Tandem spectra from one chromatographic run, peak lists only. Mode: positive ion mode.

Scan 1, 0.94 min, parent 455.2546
59.0625,28%;119.0924,2%;455.2531,100%

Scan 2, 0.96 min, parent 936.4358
119.0891,5%;135.0826,3%;415.2092,81%;432.2471,3%;449.1432,100%;
522.2374,22%;522.2567,6%;522.2825,13%;936.4389,38%

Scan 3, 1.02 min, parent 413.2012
59.0584,4%;59.0633,6%;100.1143,13%;105.0689,4%;115.0746,8%;
119.0800,14%;119.0938,3%;128.1088,68%;129.0546,6%;129.1107,24%;
133.0654,68%;135.0762,20%;145.1064,3%;146.8773,21%;148.8891,9%;
232.9848,59%;250.9887,53%;279.1195,33%;292.9796,4%;293.0040,96%;
311.0187,43%;353.0073,14%;353.0258,14%;353.0590,9%;395.1736,10%;
395.2900,5%;396.2657,25%;413.1976,100%

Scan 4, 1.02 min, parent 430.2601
83.0472,2%;105.0689,4%;111.0492,2%;119.0832,5%;123.0857,2%;
133.0647,89%;133.1031,4%;135.0802,3%;208.0905,2%;251.1283,79%;
279.1224,16%;281.2516,3%;283.0663,2%;311.2934,2%;385.1863,3%;
385.2055,14%;395.1915,10%;413.1957,19%;413.2341,3%;430.2553,100%

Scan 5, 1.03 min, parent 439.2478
111.0418,7%;119.0860,100%;133.0907,16%;214.9544,28%;232.9590,10%;
240.1507,21%;252.9174,22%;256.9690,24%;261.1087,92%;353.2407,6%;
396.9234,27%;404.2492,7%;421.3365,14%;422.3538,56%

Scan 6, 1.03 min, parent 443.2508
59.0631,35%;119.0859,14%;120.0931,4%;129.0586,2%;135.0795,1%;
217.1240,2%;263.1206,2%;263.1334,6%;264.1337,6%;323.2366,4%;
389.3314,11%;398.2055,16%;407.3537,1%;443.2534,100%

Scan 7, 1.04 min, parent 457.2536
59.0623,24%;71.0848,1%;119.0883,2%;121.1032,1%;133.0929,1%;
133.1006,3%;135.0808,1%;161.1317,12%;256.9634,1%;293.0291,2%;
311.0077,2%;337.2041,11%;337.2244,1%;353.0829,1%;355.2148,4%;
396.9760,3%;397.2187,1%;397.2567,2%;422.3206,2%;423.2289,1%;
440.2674,1%;440.3429,1%;457.2478,100%

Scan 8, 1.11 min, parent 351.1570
59.0603,2%;121.0744,14%;193.0637,89%;233.0610,23%;259.0888,52%;
277.0862,100%;309.2443,6%;319.2271,46%

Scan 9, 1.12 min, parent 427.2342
59.0632,37%;101.0721,2%;395.1861,4%;409.3128,2%;427.2343,100%

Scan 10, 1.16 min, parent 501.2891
329.2643,4%;360.2621,13%;419.1841,33%;456.2891,30%;501.2907,100%

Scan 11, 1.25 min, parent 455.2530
59.0626,100%;455.2541,72%

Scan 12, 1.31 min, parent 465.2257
161.0372,1%;162.0965,2%;335.0461,1%;392.1076,5%;405.1656,34%;
448.1748,12%;465.2208,100%

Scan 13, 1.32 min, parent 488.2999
99.0444,3%;107.0909,2%;119.0857,19%;129.0567,4%;133.0648,34%;
135.0836,10%;141.0927,5%;159.0768,4%;177.1241,9%;231.0988,23%;
249.1124,85%;281.1263,3%;291.1610,4%;309.1715,22%;359.1938,5%;
383.1781,2%;415.1987,7%;415.2245,14%;425.2276,13%;471.2803,26%;
471.3380,15%;471.3700,10%;488.3026,100%

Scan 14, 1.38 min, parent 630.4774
89.0620,3%;133.0847,5%;177.1133,8%;184.0713,14%;309.1887,2%;
419.1148,2%;459.2773,5%;570.2599,3%;572.3306,32%;613.4507,1%;
630.4766,100%

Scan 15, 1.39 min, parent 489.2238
59.0621,37%;59.0724,7%;119.0841,5%;133.0629,10%;249.1110,44%;
250.1117,7%;250.1185,15%;415.2036,9%;472.2723,18%;489.2278,100%

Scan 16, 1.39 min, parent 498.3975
89.0630,11%;133.0857,4%;177.1174,8%;327.2011,41%;344.9450,6%;
360.9297,2%;372.9748,6%;481.3790,20%;498.4003,100%

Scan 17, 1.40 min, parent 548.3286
125.0043,4%;184.0736,47%;385.2716,5%;475.1465,1%;505.2329,8%;
531.1737,3%;548.3355,100%

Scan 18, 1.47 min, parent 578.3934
104.1071,3%;184.0728,11%;451.1656,5%;502.3306,5%;518.3217,3%;
520.3395,100%;561.2734,5%;578.3928,12%

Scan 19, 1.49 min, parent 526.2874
89.0610,1%;133.0834,2%;145.1057,3%;198.0537,1%;327.1955,4%;
337.2807,5%;354.2787,1%;385.2669,13%;385.2824,11%;423.2466,1%;
467.2714,9%;467.2836,15%;508.2703,14%;508.2903,5%;509.3858,12%;
524.6185,2%;526.2906,100%

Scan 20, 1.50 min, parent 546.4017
86.0977,3%;104.1078,7%;125.0002,4%;133.0862,5%;165.0900,3%;
177.1136,4%;184.0726,93%;185.0779,2%;186.0777,4%;209.1170,2%;
247.2048,4%;253.1405,2%;291.2303,8%;318.1879,5%;335.2635,2%;
403.2318,10%;426.1591,3%;528.3430,10%;529.3699,44%;529.4220,3%;
546.3987,100%

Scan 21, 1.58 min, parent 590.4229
89.0609,1%;113.0955,1%;121.0664,1%;133.0834,2%;147.0789,1%;
165.0927,1%;175.1132,1%;177.1191,1%;195.0328,1%;195.1398,2%;
209.1128,1%;247.2047,2%;253.1396,1%;279.2339,4%;291.2271,3%;
425.3640,1%;447.2701,5%;453.3272,2%;531.2415,4%;555.4249,3%;
573.4009,20%;573.4246,2%;590.4270,100%

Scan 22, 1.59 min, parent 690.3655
184.0726,17%;478.3271,5%;496.3401,100%;504.3114,5%;690.3662,23%

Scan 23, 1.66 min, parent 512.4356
89.0612,13%;133.0862,23%;177.1111,11%;184.0736,3%;221.1384,3%;
239.1501,4%;283.1763,2%;309.1915,2%;327.2022,100%;495.3916,21%

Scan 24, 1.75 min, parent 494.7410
86.1007,11%;104.1076,59%;135.1249,21%;136.9347,28%;147.0290,7%;
184.0705,54%;229.0027,45%;316.1847,32%;421.2477,41%;435.1661,100%;
435.2044,38%;463.7591,26%;477.2120,79%;477.3053,26%;478.3295,52%

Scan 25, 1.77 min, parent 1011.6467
104.1076,3%;478.3187,1%;496.3437,4%;511.3488,1%;511.3632,2%;
518.3201,3%;518.3491,1%;519.3209,10%;534.2539,1%;534.2881,3%;
544.3310,2%;545.3548,3%;762.9792,1%;763.4976,11%;926.5361,3%;
991.6724,4%;1011.6475,100%

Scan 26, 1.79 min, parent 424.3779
89.0609,15%;133.0861,22%;151.0971,2%;177.1123,6%;195.1232,3%;
239.1492,100%;407.3366,44%

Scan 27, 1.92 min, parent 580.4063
104.1086,2%;184.0729,13%;504.3438,5%;522.3547,100%;580.4053,14%

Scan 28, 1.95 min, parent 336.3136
69.0776,2%;89.0610,18%;121.0959,3%;133.0850,10%;151.0956,100%;
169.1611,3%;263.2325,2%;301.2711,4%;319.2878,44%;336.3139,40%

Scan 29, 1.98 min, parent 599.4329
319.1944,100%;337.2053,27%;470.2326,2%;526.2877,6%;539.1697,2%;
599.4360,70%

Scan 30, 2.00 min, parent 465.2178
119.0871,11%;131.0881,5%;143.0866,3%;145.0976,2%;167.0646,5%;
195.0396,3%;197.0746,10%;213.0515,5%;220.1256,31%;222.1388,4%;
223.1487,10%;225.0670,8%;235.1486,100%;237.1657,23%;237.1864,4%;
259.0159,7%;281.1123,14%;299.1206,4%;313.1352,9%;331.1453,60%;
377.0900,5%;387.1964,4%;409.1171,4%;433.1464,2%;433.1652,4%;
433.7461,2%;448.2336,4%;465.2187,18%

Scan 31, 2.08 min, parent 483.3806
89.0605,20%;90.0642,6%;104.1083,8%;105.1123,2%;125.0016,2%;
133.0860,28%;134.0907,8%;177.1121,14%;178.1151,8%;184.0708,3%;
196.1298,3%;221.1405,2%;239.1488,3%;240.1512,3%;283.1764,100%;
284.1793,90%;466.3834,49%

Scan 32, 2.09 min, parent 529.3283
89.0614,3%;104.1067,7%;133.0937,2%;134.0889,3%;135.0906,1%;
162.9539,1%;177.1114,1%;179.1075,1%;236.9821,1%;327.2030,9%;
327.2864,3%;328.2020,3%;328.2254,2%;329.2001,9%;330.2156,5%;
335.2234,4%;445.2177,3%;470.2818,1%;473.1285,2%;489.2286,2%;
492.3474,10%;499.7884,4%;510.3526,1%;512.4079,1%;529.3294,100%

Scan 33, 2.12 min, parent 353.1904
67.0563,1%;83.0491,6%;133.0655,1%;147.0808,3%;147.1135,1%;
148.8895,3%;159.0106,1%;159.0220,2%;211.0573,2%;232.9871,7%;
250.9843,1%;250.9957,3%;292.9986,3%;297.1227,1%;319.2994,1%;
336.2927,16%;336.3283,2%;353.1886,100%

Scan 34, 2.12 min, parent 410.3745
59.0631,29%;115.0752,5%;116.9642,3%;149.0233,44%;167.0242,3%;
167.0369,1%;279.1469,6%;279.1704,6%;352.3289,5%;393.2195,16%;
393.2935,7%;410.3707,100%

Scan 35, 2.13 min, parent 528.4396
89.0621,5%;90.0626,1%;133.0846,5%;134.0893,3%;135.0898,1%;
177.1149,3%;177.1286,1%;178.1100,1%;179.1138,1%;184.0713,4%;
327.2047,9%;327.2863,1%;328.2061,20%;329.2068,20%;398.0730,1%;
454.1453,1%;469.2818,1%;472.1140,6%;492.3437,2%;510.4023,1%;
511.1909,20%;511.4050,12%;511.4274,1%;528.4349,100%

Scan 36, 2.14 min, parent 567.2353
59.0633,17%;466.1974,3%;567.2428,100%

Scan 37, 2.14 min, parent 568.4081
184.0728,10%;492.3502,6%;510.3548,100%;568.4084,11%

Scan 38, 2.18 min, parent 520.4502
83.0493,2%;100.1120,4%;104.1106,5%;119.0842,4%;124.9986,3%;
129.0755,3%;133.0668,6%;171.1186,6%;184.0767,19%;227.0499,3%;
283.1074,4%;313.1213,22%;377.0831,2%;377.1057,2%;433.1549,16%;
447.1956,44%;450.2017,3%;461.2526,3%;503.2553,100%

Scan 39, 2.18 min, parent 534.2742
244.9966,5%;321.0305,7%;377.0919,16%;433.1527,100%;478.2105,2%;
489.2148,7%;534.2745,58%

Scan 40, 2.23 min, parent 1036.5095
119.0857,3%;397.2009,7%;411.1778,3%;531.2734,100%;547.2711,2%;
548.2980,35%;1036.5046,24%

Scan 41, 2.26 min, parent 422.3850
127.1482,1%;133.0773,1%;159.1124,1%;165.9664,1%;177.1195,1%;
195.0352,8%;195.1236,19%;302.2253,1%;326.0340,1%;377.3237,11%;
377.3455,1%;380.2254,3%;405.1451,2%;405.2615,3%;405.2828,1%;
405.3070,2%;422.3833,100%

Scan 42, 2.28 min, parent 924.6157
133.0903,2%;195.1228,28%;377.3282,61%;394.3539,100%;531.2779,7%;
924.6214,14%

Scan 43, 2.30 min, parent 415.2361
119.0871,4%;295.1941,100%;313.2048,49%;331.2177,5%;355.2140,21%;
373.2277,9%

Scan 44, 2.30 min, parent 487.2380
69.0686,2%;149.0308,8%;151.0506,8%;217.0964,14%;235.1077,39%;
281.0739,34%;427.0004,6%;427.0245,5%;464.1330,5%;487.2434,100%

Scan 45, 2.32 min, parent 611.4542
279.2317,4%;280.2324,8%;295.1949,91%;313.2049,37%;331.2122,8%;
355.2136,10%;373.2332,4%;374.3546,3%;404.3602,5%;463.3459,3%;
490.2447,4%;509.1364,3%;540.4366,2%;540.4515,4%;551.2371,3%;
551.4327,100%;558.4554,6%;569.4402,10%;576.4742,25%;594.4725,17%;
611.4585,8%

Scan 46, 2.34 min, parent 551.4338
59.0653,3%;119.0859,27%;120.0888,11%;121.0953,3%;130.0595,3%;
133.0670,6%;134.0705,4%;135.0815,3%;236.1486,3%;237.1603,6%;
238.1660,7%;280.1320,2%;295.1950,97%;296.2728,2%;309.1341,9%;
310.1315,5%;313.2045,60%;331.2133,13%;357.2823,3%;399.2137,2%;
400.2157,12%;414.1996,4%;491.2050,9%;491.2317,7%;491.2827,5%;
510.1974,5%;534.2847,96%;551.4329,100%

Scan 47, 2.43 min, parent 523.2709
59.0630,20%;104.1057,3%;184.0726,13%;185.0752,2%;403.2109,38%;
505.3415,15%;523.2696,100%

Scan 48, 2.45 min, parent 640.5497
104.1060,2%;245.2264,3%;279.2165,2%;279.2294,5%;282.0040,5%;
315.2585,2%;377.3326,5%;435.3459,6%;507.3485,4%;524.2574,5%;
524.3644,4%;525.3668,23%;543.3490,44%;543.8269,2%;559.4857,2%;
562.3418,3%;569.2471,3%;577.4689,3%;577.4847,17%;580.2939,12%;
595.4845,13%;598.3026,4%;605.2872,4%;605.4872,5%;623.2809,6%;
623.3107,13%;623.4846,3%;640.5465,100%

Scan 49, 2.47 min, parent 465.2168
59.0647,4%;119.0837,8%;131.0883,5%;193.0979,2%;195.0408,8%;
197.0738,6%;220.1249,44%;223.1477,16%;225.0678,10%;234.1423,10%;
235.1489,100%;236.1102,3%;237.1636,23%;239.0546,2%;251.1443,10%;
281.1017,4%;281.1143,6%;313.1385,6%;331.1466,87%;361.2055,3%;
403.2416,3%;447.3091,3%;465.2190,24%

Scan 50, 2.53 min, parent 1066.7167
524.3660,6%;524.3857,9%;538.3848,2%;546.3439,1%;546.3611,6%;
546.3727,1%;805.0305,14%;1043.6058,5%;1047.7241,10%;1047.7689,4%;
1066.7146,100%

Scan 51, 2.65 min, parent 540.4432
89.0608,7%;133.0874,12%;177.1152,8%;327.1995,50%;407.4054,1%;
435.3540,4%;480.1905,2%;480.2137,1%;487.4271,12%;505.4120,6%;
505.4268,9%;505.4455,3%;523.4072,3%;523.4264,19%;523.4538,6%;
540.4509,100%

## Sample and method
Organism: Homo sapiens
Study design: Serum from breast cancer patients was profiled by untargeted metabolomics and lipidomics before and after 3 months of aromatase inhibitor therapy. Half of the patients stopped treatment within 6 months because of arthralgia; the other half stayed on therapy for at least 24 months without significant arthralgia. The aim is to find the effects of therapy and profile changes linked to symptoms.
Sample: method: positive mode; time: 3 months; clinical group: stopped therapy within 6 months due to arthralgia; material: serum; treatment: aromatase inhibitor therapy
Dataset: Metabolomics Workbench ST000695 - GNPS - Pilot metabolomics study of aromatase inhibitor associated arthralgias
